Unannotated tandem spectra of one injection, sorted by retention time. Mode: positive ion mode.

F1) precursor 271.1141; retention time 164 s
#m/e Relative
125.098 218
137.097 200
167.068 209
175.119 178
175.162 195
182.117 209
183.021 186
189.107 155
193.032 244
195.086 222
211.082 200
211.863 133
213.073 218
218.128 129
236.099 213
243.101 169
250.035 231
251.119 178
253.166 191
257.147 173
269.123 244
269.172 151
269.227 75
271.114 999

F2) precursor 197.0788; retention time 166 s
#m/e Relative
85.983 370
119.087 357
134.040 195
137.097 78
154.096 292
171.061 415
171.930 32
177.010 253
183.810 182
195.092 337
195.128 266
195.184 58
197.082 999

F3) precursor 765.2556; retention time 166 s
#m/e Relative
145.067 296
173.074 331
196.217 306
203.072 216
207.085 251
237.088 216
253.081 216
265.073 226
271.115 186
288.203 191
297.146 196
303.125 231
384.173 221
398.066 221
410.184 221
424.138 241
440.132 261
521.184 221
522.207 216
528.616 206
533.220 216
584.190 191
593.171 211
704.324 196
706.169 236
709.181 231
761.258 191
765.245 999

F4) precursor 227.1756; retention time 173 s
#m/e Relative
79.011 277
93.070 352
99.045 393
99.079 283
105.074 231
114.094 566
115.101 202
123.081 254
127.114 277
135.119 300
150.987 248
151.116 318
152.121 294
173.129 248
174.136 202
181.052 283
187.964 306
189.126 248
206.999 266
207.073 260
209.068 156
209.153 468
210.163 300
218.169 150
224.031 243
225.118 162
225.141 260
227.174 999

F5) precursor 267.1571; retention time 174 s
#m/e Relative
102.050 90
105.056 46
106.074 57
141.094 55
151.035 53
153.092 55
156.069 51
157.055 69
158.104 61
167.070 55
167.197 75
173.058 47
174.990 55
175.075 50
181.090 58
201.015 51
207.105 57
215.167 54
218.996 76
221.148 51
223.127 61
235.033 57
248.141 55
249.038 60
249.255 55
265.106 111
265.146 181
267.155 999

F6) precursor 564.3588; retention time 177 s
#m/e Relative
133.087 114
181.063 114
221.157 95
237.005 108
242.010 117
250.120 117
265.163 177
278.096 119
282.926 123
300.691 123
302.136 108
307.152 166
309.166 97
309.191 151
318.186 101
353.234 114
371.221 104
371.271 110
459.040 97
471.916 99
485.081 106
503.310 97
519.654 101
547.331 999
548.331 313
550.335 101
561.646 112
564.357 608

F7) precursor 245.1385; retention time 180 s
#m/e Relative
97.102 96
107.087 386
108.057 359
116.968 307
125.094 622
134.084 315
142.065 430
151.115 149
153.097 421
154.061 219
171.105 298
172.104 359
176.079 96
179.089 386
191.066 70
193.123 394
201.962 307
207.139 412
211.087 350
211.133 999
215.027 307
223.079 377
226.124 324
227.132 438
227.978 149
243.153 315
245.136 920

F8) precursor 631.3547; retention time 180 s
#m/e Relative
105.109 258
137.057 283
139.045 327
155.070 308
181.045 553
182.055 276
217.104 251
223.023 289
234.094 270
241.103 283
267.158 440
309.117 295
315.858 327
327.069 264
341.197 440
356.128 283
384.146 308
391.176 258
393.211 421
483.219 314
500.276 320
518.099 258
543.300 289
573.622 396
628.399 270
629.227 515
629.402 270
631.349 999

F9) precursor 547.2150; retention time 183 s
#m/e Relative
137.064 167
138.035 96
145.088 75
192.068 111
209.112 75
236.032 75
244.095 72
260.043 63
265.145 125
267.154 62
271.096 71
275.993 69
282.167 93
298.056 62
304.162 68
305.141 66
313.197 63
353.077 71
357.162 74
361.125 72
407.191 63
413.120 66
475.165 71
526.975 80
544.195 147
544.553 72
545.205 87
547.212 999

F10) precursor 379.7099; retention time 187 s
#m/e Relative
99.043 197
133.089 215
152.101 165
159.094 175
162.067 175
179.079 186
208.100 183
225.114 165
230.114 315
237.854 236
247.126 175
250.173 186
252.122 215
254.863 215
287.149 197
295.129 193
319.280 175
343.104 172
343.211 186
347.130 183
349.701 175
360.202 190
360.709 490
365.176 186
368.719 290
371.195 999
371.699 333
377.741 215

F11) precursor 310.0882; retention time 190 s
#m/e Relative
95.019 431
109.067 568
135.077 443
155.088 863
157.069 613
167.066 488
193.159 602
194.969 477
212.231 602
215.009 522
218.063 545
218.749 556
219.019 488
219.080 590
237.087 534
251.017 522
258.082 613
263.107 500
264.099 545
275.173 443
276.111 522
291.103 920
291.197 625
292.117 511
293.111 511
307.144 568
308.163 999
308.222 681

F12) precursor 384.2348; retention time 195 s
#m/e Relative
102.069 389
117.099 358
124.084 284
131.078 333
132.843 358
133.087 999
134.091 364
135.026 321
155.099 629
165.063 290
177.112 345
178.116 308
199.128 611
217.103 302
217.209 321
221.098 308
221.141 450
243.149 833
287.173 345
296.098 290
351.132 308
360.135 284
365.188 333
369.124 314
371.236 314
381.239 302
382.190 660
382.218 290

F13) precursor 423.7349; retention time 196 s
#m/e Relative
137.059 530
144.078 333
162.062 370
177.113 296
181.058 339
188.095 290
208.071 296
209.152 302
226.075 333
231.080 327
241.131 327
269.116 290
318.172 321
360.226 308
387.120 314
388.123 376
392.746 327
395.229 290
395.711 302
404.229 623
409.254 308
413.257 290
413.739 321
415.225 999
415.728 296
421.768 327
422.178 296
423.734 635

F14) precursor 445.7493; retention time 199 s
#m/e Relative
99.045 223
102.069 282
127.006 307
133.086 223
144.045 228
177.112 317
194.015 213
201.111 247
232.131 242
263.101 218
264.999 228
265.151 242
286.162 232
296.166 262
341.186 228
349.199 213
406.748 302
414.757 430
417.240 500
418.253 237
426.248 470
434.758 218
437.236 999
437.732 495
438.242 262
443.072 223
443.256 252
445.752 262

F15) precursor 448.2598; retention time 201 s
#m/e Relative
133.086 461
155.103 252
167.073 233
210.117 305
211.102 328
213.058 247
217.108 485
232.125 238
240.112 514
263.149 262
265.165 238
320.191 257
329.192 323
371.224 243
391.246 376
429.108 290
429.273 266
429.760 257
433.236 238
436.776 247
437.267 290
439.251 999
439.314 366
439.751 281
441.251 238
445.276 266
445.547 309
445.759 276

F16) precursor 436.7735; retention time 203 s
#m/e Relative
102.069 414
121.036 342
129.055 329
133.086 618
181.052 447
182.058 329
187.092 348
188.106 322
197.078 342
233.082 500
249.115 315
269.062 473
276.156 447
290.193 375
303.014 394
342.146 322
375.192 414
377.234 335
389.190 315
394.121 315
415.234 407
417.154 684
420.997 335
427.362 342
429.247 375
429.762 375
435.170 572
436.773 999

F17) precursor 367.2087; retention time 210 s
#m/e Relative
97.135 120
105.072 145
107.085 120
122.041 142
188.101 126
193.132 217
203.146 129
209.048 152
241.075 165
247.082 123
248.091 168
249.073 149
251.127 217
252.138 158
261.148 142
267.161 123
291.151 133
309.159 129
313.750 136
326.058 142
338.047 136
349.199 230
349.236 158
350.196 136
351.180 191
365.130 210
365.192 385
367.210 999

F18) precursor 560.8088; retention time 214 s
#m/e Relative
167.066 510
175.098 275
198.131 340
207.099 258
226.190 253
239.090 258
244.123 280
253.062 346
297.143 297
412.109 318
439.735 308
511.291 269
515.946 258
516.588 313
517.837 340
527.670 253
539.655 291
549.312 692
549.819 626
550.822 796
551.299 291
557.836 648
558.281 253
558.329 999
558.499 302
558.845 500
558.934 264
560.812 988

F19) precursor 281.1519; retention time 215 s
#m/e Relative
95.091 652
111.119 431
133.063 463
133.102 536
135.081 400
135.128 547
147.049 463
147.080 999
147.114 463
161.103 400
175.141 526
176.081 568
181.052 400
184.075 505
185.105 463
194.090 494
209.121 463
217.159 515
220.099 484
225.120 473
248.135 421
261.177 442
262.143 421
263.123 484
264.131 410
274.115 515
279.089 442
279.118 421

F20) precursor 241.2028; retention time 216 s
#m/e Relative
100.080 597
112.110 597
127.071 719
131.083 548
133.097 390
163.070 560
183.107 475
183.152 451
187.040 366
187.070 402
190.989 329
191.140 500
200.080 487
203.106 585
207.108 585
208.146 560
209.117 475
210.094 670
214.137 426
220.046 487
221.045 353
221.092 597
222.096 634
225.147 487
233.121 573
239.136 463
239.157 353
241.203 999

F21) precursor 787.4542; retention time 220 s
#m/e Relative
121.027 417
202.185 374
245.109 391
271.088 400
306.168 460
320.120 391
366.104 469
371.106 382
417.171 426
448.336 417
459.278 382
537.267 426
538.181 382
543.170 382
568.918 382
572.812 426
621.394 434
729.243 434
736.938 391
766.026 443
774.970 400
776.322 443
778.880 434
782.152 400
783.263 391
784.247 999
784.940 400
785.225 417

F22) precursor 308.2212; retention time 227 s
#m/e Relative
99.087 276
122.061 538
123.063 282
127.114 324
131.055 262
141.073 344
151.067 269
164.111 324
192.077 324
192.137 324
199.031 269
206.149 331
207.108 269
207.139 282
214.129 220
216.143 276
223.130 289
241.184 317
247.064 475
249.111 234
254.114 282
282.173 310
289.024 227
290.216 262
291.184 310
293.208 276
306.157 386
308.219 999

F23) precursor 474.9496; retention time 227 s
#m/e Relative
109.104 495
144.076 442
155.098 504
158.986 495
161.033 460
166.092 451
170.058 469
199.126 831
200.094 442
205.090 663
207.068 442
209.120 486
210.117 504
221.134 486
232.119 521
249.111 999
288.182 575
300.839 495
309.166 539
318.193 451
322.192 486
328.168 504
348.103 495
440.124 477
450.454 451
461.161 460
461.233 469
472.263 548

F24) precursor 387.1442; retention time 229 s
#m/e Relative
107.087 320
115.905 304
166.999 265
178.079 420
191.091 326
195.067 298
207.088 337
209.054 287
219.083 287
249.054 304
250.070 270
255.083 281
279.096 276
284.075 304
285.083 304
287.720 265
311.214 315
319.094 469
337.109 999
339.116 359
351.126 541
352.216 281
357.131 359
359.149 331
369.138 276
371.196 397
385.221 436
387.139 502

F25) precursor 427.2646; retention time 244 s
#m/e Relative
101.066 277
129.074 205
135.044 205
141.096 196
151.045 232
175.117 268
190.099 214
198.120 201
209.078 272
209.114 192
211.131 210
213.884 196
225.075 192
232.134 236
249.139 236
265.161 192
269.093 214
273.104 236
297.164 219
323.154 192
393.158 263
396.888 192
407.223 192
409.222 241
411.238 227
421.082 227
425.220 388
427.264 999

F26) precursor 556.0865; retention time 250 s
#m/e Relative
107.970 429
125.096 390
146.092 460
155.099 890
168.104 421
177.113 999
199.125 468
200.136 507
221.144 460
222.142 437
247.865 398
287.190 500
299.356 406
314.868 375
364.134 429
370.197 562
384.235 406
401.172 468
418.126 406
438.788 523
439.122 390
516.309 421
541.765 429
543.517 468
543.828 531
553.187 437
553.330 656
554.332 515

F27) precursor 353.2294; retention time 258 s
#m/e Relative
106.066 109
135.005 167
149.092 164
163.158 152
163.969 15
183.101 91
195.097 91
207.136 152
218.175 137
268.023 97
291.187 173
293.071 106
293.163 131
317.164 46
348.765 67
350.081 30
351.050 52
351.173 146
351.224 125
353.228 999

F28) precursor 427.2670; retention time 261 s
#m/e Relative
149.054 226
153.053 182
167.115 477
187.109 266
195.098 241
211.131 192
233.030 207
246.992 310
258.207 207
266.111 246
291.153 202
292.193 217
306.210 266
307.231 221
331.177 221
332.221 172
363.979 276
369.081 305
385.102 251
389.277 236
395.276 458
407.139 246
407.215 182
409.367 212
411.233 182
425.246 856
425.280 320
427.261 999

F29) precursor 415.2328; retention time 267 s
#m/e Relative
100.050 113
107.087 89
123.037 76
125.098 83
131.089 96
167.074 115
181.066 81
192.074 96
192.921 80
222.242 100
227.068 100
227.127 172
247.946 92
252.733 89
262.107 76
283.127 118
308.093 80
311.199 74
319.148 87
329.167 98
363.728 96
379.251 80
382.225 80
385.140 92
397.216 240
399.250 81
413.273 87
415.233 999

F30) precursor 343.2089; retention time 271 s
#m/e Relative
99.045 225
145.105 199
164.088 293
168.058 188
193.057 183
193.118 204
195.142 256
215.178 267
230.065 256
231.065 251
244.238 199
253.084 162
265.251 157
279.182 199
282.247 251
291.129 167
297.160 183
308.180 204
309.201 235
310.196 188
311.087 251
311.217 199
315.207 204
324.181 256
325.221 288
341.179 188
341.278 183
343.211 999

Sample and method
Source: Homo sapiens
Acquired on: maXis
Method: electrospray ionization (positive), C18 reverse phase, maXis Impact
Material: skin swab
Extract: ethanol-water (1:1)
Clinical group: healthy
Data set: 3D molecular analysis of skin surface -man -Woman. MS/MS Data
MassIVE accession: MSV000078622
